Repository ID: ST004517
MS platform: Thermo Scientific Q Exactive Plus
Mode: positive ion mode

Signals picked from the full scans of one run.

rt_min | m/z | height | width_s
11.19 | 534.8417 | 1.0e6 | 4
11.19 | 601.8757 | 1.0e6 | 4
11.19 | 540.6373 | 9.1e5 | 3
11.19 | 638.6052 | 8.7e5 | 3
11.19 | 535.0086 | 8.1e5 | 3
11.19 | 638.0022 | 7.8e5 | 4
11.19 | 487.6118 | 7.1e5 | 4
11.19 | 474.2722 | 5.2e5 | 6
11.19 | 624.7825 | 5.1e5 | 3
11.19 | 624.5814 | 5.1e5 | 4
11.19 | 827.4785 | 4.9e5 | 4
11.19 | 628.1877 | 4.8e5 | 4
11.19 | 631.3928 | 4.8e5 | 2
11.19 | 597.8703 | 4.6e5 | 2
11.19 | 634.9985 | 4.5e5 | 4
11.20 | 506.2781 | 3.7e6 | 4
11.20 | 613.1333 | 1.5e6 | 4
11.20 | 453.2304 | 1.5e6 | 4
11.20 | 542.1793 | 1.4e6 | 3
11.20 | 647.2091 | 1.2e6 | 3
11.20 | 647.0084 | 1.1e6 | 2
11.20 | 612.8823 | 1.1e6 | 4
11.20 | 623.3888 | 9.9e5 | 4
11.20 | 623.5898 | 9.7e5 | 4
11.20 | 511.2829 | 9.4e5 | 6
11.20 | 646.8073 | 7.4e5 | 2
11.20 | 118.0651 | 7.3e5 | 7
11.20 | 542.0120 | 7.3e5 | 3
11.20 | 533.3089 | 7.3e5 | 5
11.20 | 633.3868 | 7.0e5 | 2
11.20 | 407.2793 | 6.9e5 | 3
11.20 | 623.1879 | 6.0e5 | 4
11.20 | 583.6084 | 5.6e5 | 4
11.20 | 643.6030 | 5.0e5 | 2
11.22 | 572.3390 | 3.1e6 | 4
11.22 | 513.6378 | 1.6e6 | 5
11.22 | 549.5169 | 1.3e6 | 3
11.22 | 566.6639 | 1.2e6 | 4
11.22 | 560.9881 | 1.1e6 | 4
11.22 | 555.3116 | 1.0e6 | 4
11.22 | 655.8133 | 9.4e5 | 3
11.22 | 549.3496 | 7.9e5 | 3
11.22 | 502.2870 | 7.7e5 | 5
11.22 | 632.1941 | 7.1e5 | 4
11.22 | 632.3950 | 6.7e5 | 4
11.22 | 656.0140 | 6.5e5 | 2
11.22 | 488.9471 | 6.0e5 | 6
11.22 | 546.6782 | 5.8e5 | 4
11.22 | 631.9935 | 5.5e5 | 4
11.22 | 218.1541 | 5.0e5 | 4
11.22 | 594.3638 | 4.9e5 | 6
11.22 | 471.2410 | 4.7e5 | 4
11.22 | 594.6145 | 4.7e5 | 4
11.22 | 496.6114 | 4.6e5 | 4
11.22 | 535.3271 | 4.6e5 | 3
11.23 | 556.8548 | 1.4e6 | 3
11.23 | 624.1396 | 1.1e6 | 3
11.23 | 556.6877 | 7.7e5 | 4
11.23 | 507.9625 | 7.6e5 | 5
11.23 | 640.9990 | 6.0e5 | 3
11.23 | 605.3703 | 5.6e5 | 3
11.23 | 641.1995 | 5.3e5 | 3
11.23 | 640.7986 | 4.5e5 | 4
11.24 | 469.3521 | 4.0e6 | 3
11.24 | 587.0145 | 2.9e6 | 4
11.24 | 442.3374 | 2.5e6 | 10
11.24 | 564.3597 | 1.4e6 | 3
11.24 | 564.1925 | 1.4e6 | 3
11.24 | 581.3391 | 1.1e6 | 4
11.24 | 569.9884 | 1.0e6 | 3
11.24 | 634.8951 | 1.0e6 | 2
11.24 | 575.6636 | 1.0e6 | 4
11.24 | 635.1460 | 9.8e5 | 3
11.24 | 425.3108 | 9.6e5 | 10
11.24 | 516.9622 | 7.2e5 | 3
11.24 | 673.4240 | 6.4e5 | 3
11.24 | 550.0026 | 5.7e5 | 4
11.24 | 552.8411 | 5.1e5 | 2
11.24 | 401.2309 | 5.1e5 | 5
11.24 | 605.6209 | 4.7e5 | 3
11.24 | 641.3183 | 4.6e5 | 8
11.26 | 528.3130 | 2.0e6 | 4
11.26 | 571.5304 | 1.6e6 | 3
11.26 | 571.3634 | 8.2e5 | 2
11.26 | 522.6379 | 8.0e5 | 5
11.26 | 533.2924 | 7.1e5 | 4
11.26 | 503.6223 | 6.2e5 | 6
11.26 | 551.8468 | 4.8e5 | 3
11.26 | 557.3402 | 4.7e5 | 3
11.26 | 616.6280 | 4.7e5 | 3
11.26 | 560.1786 | 4.5e5 | 3
11.27 | 601.6900 | 2.9e6 | 4
11.27 | 399.3258 | 1.8e6 | 3
11.27 | 417.3364 | 1.5e6 | 3
11.27 | 596.0148 | 1.1e6 | 3
11.27 | 578.8679 | 1.1e6 | 3
11.27 | 584.6640 | 1.0e6 | 3
11.27 | 646.1526 | 9.2e5 | 3
11.27 | 531.6377 | 9.0e5 | 4
11.27 | 590.3390 | 8.9e5 | 4
11.27 | 578.7006 | 7.3e5 | 3
11.27 | 645.9017 | 7.1e5 | 3
11.27 | 537.3134 | 6.8e5 | 4
11.27 | 381.3151 | 5.5e5 | 2
11.27 | 576.1971 | 4.7e5 | 2
11.28 | 542.9885 | 1.9e6 | 4
11.28 | 586.2058 | 1.6e6 | 3
11.28 | 586.3732 | 1.3e6 | 3
11.28 | 593.5435 | 1.3e6 | 3
11.28 | 593.3760 | 9.2e5 | 4
11.28 | 577.3355 | 8.3e5 | 4
11.28 | 518.2981 | 8.2e5 | 5
11.28 | 529.3347 | 7.7e5 | 3
11.28 | 657.4101 | 6.2e5 | 3
11.28 | 573.8608 | 5.9e5 | 4
11.28 | 529.1335 | 4.8e5 | 3
11.28 | 590.8712 | 4.5e5 | 5
11.28 | 590.7051 | 4.5e5 | 4
11.30 | 616.3650 | 2.8e6 | 3
11.30 | 557.6644 | 1.6e6 | 4
11.30 | 600.8808 | 1.1e6 | 2
11.30 | 601.0488 | 1.1e6 | 2
11.30 | 538.1393 | 8.6e5 | 3
11.30 | 610.6903 | 8.4e5 | 4
11.30 | 605.0147 | 8.3e5 | 3
11.30 | 551.9888 | 8.3e5 | 4
11.30 | 558.3327 | 7.7e5 | 3
11.30 | 599.6736 | 6.9e5 | 3
11.30 | 600.7145 | 6.3e5 | 3
11.30 | 389.2687 | 6.1e5 | 5
11.30 | 581.1978 | 6.0e5 | 3
11.30 | 540.6377 | 5.9e5 | 3
11.30 | 456.3168 | 5.1e5 | 11
11.30 | 555.8083 | 4.9e5 | 4
11.30 | 588.5355 | 4.7e5 | 3
11.31 | 391.2843 | 3.1e6 | 4
11.31 | 355.2633 | 1.6e6 | 3
11.31 | 348.2746 | 1.4e6 | 8
11.31 | 608.2186 | 1.2e6 | 3
11.31 | 608.3862 | 1.1e6 | 3
11.31 | 615.5566 | 9.9e5 | 3
11.31 | 625.3653 | 9.1e5 | 4
11.31 | 532.9732 | 8.7e5 | 5
11.31 | 546.3133 | 7.5e5 | 4
11.31 | 608.0514 | 5.1e5 | 3
11.32 | 373.2739 | 3.9e6 | 4
11.32 | 631.0411 | 2.5e6 | 4
11.32 | 572.3398 | 1.9e6 | 4
11.32 | 426.3219 | 1.2e6 | 4
11.32 | 555.7504 | 1.0e6 | 2
11.32 | 622.8941 | 9.4e5 | 2
11.32 | 547.6485 | 8.7e5 | 5
11.32 | 573.0082 | 7.8e5 | 4
11.32 | 619.6904 | 7.6e5 | 4
11.32 | 614.0149 | 7.3e5 | 3
11.32 | 561.3235 | 6.9e5 | 2
11.32 | 295.2271 | 5.8e5 | 7
11.34 | 645.7165 | 2.4e6 | 3
11.34 | 564.5554 | 9.2e5 | 3
11.34 | 640.0410 | 8.2e5 | 3
11.34 | 564.7561 | 7.4e5 | 3
11.34 | 630.2321 | 7.3e5 | 4
11.34 | 634.3653 | 7.0e5 | 3
11.34 | 628.6899 | 6.8e5 | 3
11.34 | 575.9994 | 5.4e5 | 3
11.34 | 623.3075 | 4.5e5 | 4
11.35 | 660.3915 | 2.4e6 | 4
11.35 | 562.3241 | 9.4e5 | 6
11.35 | 573.3612 | 8.8e5 | 3
11.35 | 403.1025 | 8.0e5 | 3
11.35 | 654.7162 | 7.0e5 | 4
11.35 | 649.0409 | 6.1e5 | 4
11.35 | 573.1603 | 5.3e5 | 3
11.35 | 643.6997 | 5.3e5 | 3
11.35 | 652.4122 | 5.2e5 | 3
11.36 | 675.0671 | 2.0e6 | 4
11.36 | 576.9993 | 9.3e5 | 5
11.36 | 599.3345 | 8.1e5 | 5
11.36 | 368.2645 | 8.1e5 | 9
11.36 | 590.9708 | 7.4e5 | 2
11.36 | 582.3665 | 6.6e5 | 3
11.36 | 669.3913 | 6.6e5 | 3
11.36 | 663.7162 | 6.3e5 | 6
11.36 | 658.0407 | 5.9e5 | 3
11.36 | 567.9335 | 5.7e5 | 2
11.36 | 574.5106 | 4.8e5 | 6
11.38 | 580.6566 | 7.6e5 | 4
11.38 | 609.3285 | 5.4e5 | 7
11.39 | 418.1894 | 2.1e6 | 4
11.39 | 689.7425 | 1.6e6 | 4
11.39 | 470.3841 | 9.3e5 | 3
11.39 | 591.6746 | 8.9e5 | 6
11.39 | 599.5236 | 5.7e5 | 2
11.39 | 678.7260 | 5.2e5 | 3
11.39 | 684.0671 | 5.1e5 | 3
11.40 | 704.4179 | 1.2e6 | 6
11.40 | 606.3500 | 9.5e5 | 5
11.40 | 617.3877 | 5.8e5 | 2
11.40 | 489.0472 | 5.7e5 | 4
11.40 | 488.7963 | 5.7e5 | 3
11.40 | 698.7424 | 4.5e5 | 6
11.40 | 626.3922 | 4.5e5 | 6
11.42 | 719.0934 | 1.3e6 | 5
11.42 | 643.3606 | 7.9e5 | 4
11.42 | 537.8083 | 6.9e5 | 6
11.42 | 304.1602 | 5.4e5 | 3
11.43 | 469.1104 | 2.8e6 | 4
11.43 | 607.3124 | 2.4e6 | 5
11.43 | 565.8415 | 2.2e6 | 4
11.43 | 566.0926 | 2.1e6 | 6
11.43 | 555.0862 | 1.8e6 | 7
11.43 | 554.8353 | 1.7e6 | 6
11.43 | 511.0601 | 1.4e6 | 3
11.43 | 510.8095 | 1.1e6 | 4
11.43 | 733.7685 | 1.1e6 | 5
11.43 | 621.0254 | 1.1e6 | 4
11.43 | 561.8362 | 7.6e5 | 6
11.43 | 553.3226 | 7.6e5 | 6
11.43 | 566.5942 | 7.1e5 | 6
11.43 | 694.4021 | 6.3e5 | 6
11.43 | 385.0911 | 6.2e5 | 3
11.43 | 550.8292 | 6.2e5 | 6
11.43 | 549.0662 | 5.7e5 | 7
11.43 | 548.8149 | 5.6e5 | 6
11.43 | 557.5797 | 5.5e5 | 6
11.43 | 553.0720 | 5.4e5 | 6
11.43 | 538.0593 | 5.2e5 | 6
11.44 | 577.0990 | 3.0e6 | 3
11.44 | 576.8483 | 2.2e6 | 6
11.44 | 521.8157 | 1.5e6 | 4
11.44 | 355.2632 | 1.4e6 | 4
11.44 | 522.0665 | 1.2e6 | 4
11.44 | 635.7009 | 1.2e6 | 5
11.44 | 650.3760 | 1.1e6 | 3
11.44 | 709.0777 | 9.8e5 | 4
11.44 | 748.4440 | 9.7e5 | 3
11.44 | 571.0794 | 7.2e5 | 6
11.44 | 568.5866 | 7.1e5 | 6
11.44 | 573.0937 | 6.9e5 | 6
11.44 | 709.4127 | 6.3e5 | 4
11.44 | 664.0512 | 6.1e5 | 2
11.44 | 559.8217 | 6.1e5 | 6
11.44 | 763.1194 | 5.8e5 | 4
11.44 | 560.0730 | 5.8e5 | 6
11.44 | 564.0786 | 5.6e5 | 5
11.44 | 517.8097 | 5.6e5 | 5
11.44 | 513.5531 | 5.3e5 | 4
11.44 | 584.1005 | 5.1e5 | 6
11.44 | 568.3347 | 5.0e5 | 5
11.46 | 599.1123 | 2.8e6 | 6
11.46 | 587.8548 | 2.2e6 | 6
11.46 | 588.1058 | 2.2e6 | 6
11.46 | 598.8613 | 2.2e6 | 6
11.46 | 532.8219 | 1.8e6 | 4
11.46 | 533.0729 | 1.5e6 | 3
11.46 | 396.3263 | 1.4e6 | 3
11.46 | 687.3854 | 1.2e6 | 3
11.46 | 594.8554 | 1.1e6 | 5
11.46 | 594.6045 | 1.0e6 | 6
11.46 | 665.0513 | 9.9e5 | 7
11.46 | 590.5992 | 9.4e5 | 6
11.46 | 778.1289 | 9.3e5 | 3
11.46 | 586.3424 | 9.2e5 | 6
11.46 | 575.3362 | 9.1e5 | 6
11.46 | 579.5927 | 8.4e5 | 5
11.46 | 586.0917 | 8.2e5 | 6
11.46 | 524.5601 | 7.6e5 | 3
11.46 | 679.7268 | 7.6e5 | 6
11.46 | 723.7532 | 7.2e5 | 6
11.46 | 575.0853 | 6.8e5 | 5
11.46 | 588.6070 | 6.8e5 | 5
11.46 | 528.5653 | 6.6e5 | 6
11.46 | 778.4636 | 6.0e5 | 2
11.46 | 520.3028 | 5.8e5 | 4
11.46 | 503.2975 | 5.5e5 | 3
11.46 | 524.3086 | 5.2e5 | 5
11.46 | 528.8158 | 5.0e5 | 3
11.46 | 579.8427 | 5.0e5 | 5
11.46 | 520.0520 | 4.9e5 | 6
11.46 | 516.0459 | 4.9e5 | 3
11.46 | 738.4284 | 4.8e5 | 5
11.46 | 571.3291 | 4.6e5 | 13
11.47 | 610.1188 | 2.7e6 | 6
11.47 | 544.0794 | 2.0e6 | 3
11.47 | 609.8679 | 1.8e6 | 6
11.47 | 543.8285 | 1.7e6 | 6
11.47 | 597.3483 | 9.4e5 | 4
11.47 | 610.6203 | 8.8e5 | 5
11.47 | 599.6140 | 8.7e5 | 5
11.47 | 582.0859 | 8.5e5 | 6
11.47 | 605.8619 | 8.2e5 | 5
11.47 | 539.8236 | 7.7e5 | 2
11.47 | 597.0980 | 7.7e5 | 5
11.47 | 581.8347 | 7.4e5 | 5
11.47 | 593.0924 | 7.4e5 | 5
11.47 | 592.8415 | 6.9e5 | 5
11.47 | 535.5664 | 6.1e5 | 6
11.47 | 514.3042 | 6.1e5 | 4
11.47 | 542.0652 | 6.0e5 | 6
11.47 | 601.6055 | 5.8e5 | 5
11.47 | 531.3096 | 5.7e5 | 3
11.47 | 807.4806 | 5.3e5 | 3
11.47 | 792.4697 | 5.2e5 | 3
11.47 | 601.3544 | 5.2e5 | 10
11.47 | 527.0531 | 5.2e5 | 6
11.47 | 605.6108 | 4.9e5 | 6
11.47 | 526.8018 | 4.9e5 | 6
11.47 | 540.0746 | 4.8e5 | 5
11.47 | 544.5807 | 4.7e5 | 6
11.47 | 535.3149 | 4.5e5 | 4
11.47 | 625.3239 | 4.5e5 | 5
11.48 | 621.1254 | 2.3e6 | 5
11.48 | 632.1319 | 2.1e6 | 5
11.48 | 620.8745 | 1.7e6 | 5
11.48 | 631.8809 | 1.5e6 | 4
11.48 | 604.0987 | 9.6e5 | 3
11.48 | 608.3547 | 8.1e5 | 5
11.48 | 615.1054 | 7.8e5 | 4
11.48 | 616.8690 | 7.6e5 | 5
11.48 | 616.6178 | 7.6e5 | 5
11.48 | 557.3287 | 7.5e5 | 4
11.48 | 621.6268 | 7.1e5 | 6
11.48 | 591.3507 | 7.1e5 | 6
11.48 | 608.1050 | 6.8e5 | 5
11.48 | 525.5616 | 6.7e5 | 4
11.48 | 627.8749 | 6.4e5 | 5
11.48 | 561.5855 | 6.4e5 | 6
11.48 | 619.3621 | 6.4e5 | 5
11.48 | 542.3160 | 6.3e5 | 6
11.48 | 614.8541 | 5.9e5 | 4
11.48 | 546.5728 | 5.8e5 | 6
11.48 | 546.3217 | 5.7e5 | 6
11.48 | 619.1111 | 5.7e5 | 3
11.48 | 555.5879 | 5.5e5 | 6
11.48 | 612.3613 | 5.4e5 | 4
11.48 | 550.5787 | 5.2e5 | 6
11.48 | 525.3103 | 4.9e5 | 6
11.48 | 627.6242 | 4.7e5 | 4
11.50 | 643.1385 | 1.9e6 | 4
11.50 | 642.8874 | 1.4e6 | 4
11.50 | 550.3403 | 7.8e5 | 5
11.50 | 536.5681 | 7.5e5 | 3
11.50 | 547.5743 | 7.0e5 | 7
11.50 | 643.6403 | 6.8e5 | 4
11.50 | 536.3158 | 6.8e5 | 6
11.50 | 639.1324 | 6.5e5 | 2
11.50 | 572.5918 | 6.5e5 | 6
11.50 | 638.8820 | 6.1e5 | 5
11.50 | 623.6186 | 5.8e5 | 4
11.50 | 630.1181 | 5.4e5 | 4
11.50 | 625.8602 | 5.1e5 | 4
11.50 | 634.3746 | 5.1e5 | 6
11.50 | 602.8577 | 5.0e5 | 5
11.50 | 634.6249 | 4.8e5 | 4
11.50 | 731.4118 | 4.7e5 | 4
11.50 | 641.1242 | 4.6e5 | 4
11.50 | 623.3671 | 4.5e5 | 5
11.51 | 508.1814 | 2.1e6 | 4
11.51 | 654.1450 | 1.8e6 | 4
11.51 | 491.1549 | 1.7e6 | 3
11.51 | 513.1367 | 1.6e6 | 4
11.51 | 665.1516 | 1.5e6 | 3
11.51 | 676.1580 | 1.5e6 | 3
11.51 | 653.8939 | 1.2e6 | 4
11.51 | 665.4030 | 1.2e6 | 2
11.51 | 675.9074 | 1.1e6 | 3
11.51 | 92.0369 | 1.0e6 | 135
11.51 | 547.3238 | 8.1e5 | 6
11.51 | 558.5813 | 8.1e5 | 4
11.51 | 558.3302 | 8.1e5 | 6
11.51 | 440.3219 | 7.9e5 | 8
11.51 | 635.6270 | 7.7e5 | 5
11.51 | 641.3752 | 7.5e5 | 3
11.51 | 624.6204 | 6.9e5 | 5
11.51 | 569.5877 | 6.9e5 | 6
11.51 | 654.6466 | 6.8e5 | 4
11.51 | 580.5944 | 6.4e5 | 6
11.51 | 635.3792 | 6.0e5 | 9
11.51 | 649.8871 | 5.8e5 | 5
11.51 | 624.8717 | 5.3e5 | 6
11.51 | 660.8945 | 5.0e5 | 4
11.51 | 626.1116 | 4.8e5 | 6
11.51 | 645.6320 | 4.7e5 | 4
11.51 | 661.1463 | 4.6e5 | 3
11.52 | 687.1647 | 1.1e6 | 4
11.52 | 698.1710 | 8.8e5 | 3
11.52 | 569.3370 | 8.0e5 | 6
11.52 | 686.9135 | 7.6e5 | 5
11.52 | 580.3414 | 6.3e5 | 7
11.52 | 697.9199 | 5.5e5 | 4
11.52 | 646.3823 | 5.5e5 | 6
11.54 | 591.6009 | 7.6e5 | 6
11.54 | 613.6140 | 7.1e5 | 6
11.54 | 379.2956 | 6.8e5 | 2
11.54 | 602.6074 | 6.3e5 | 6
11.54 | 602.3557 | 5.4e5 | 7
11.54 | 646.6334 | 5.2e5 | 6
11.55 | 588.5599 | 7.8e5 | 5
11.55 | 613.3630 | 7.4e5 | 6
11.55 | 544.5331 | 7.0e5 | 3
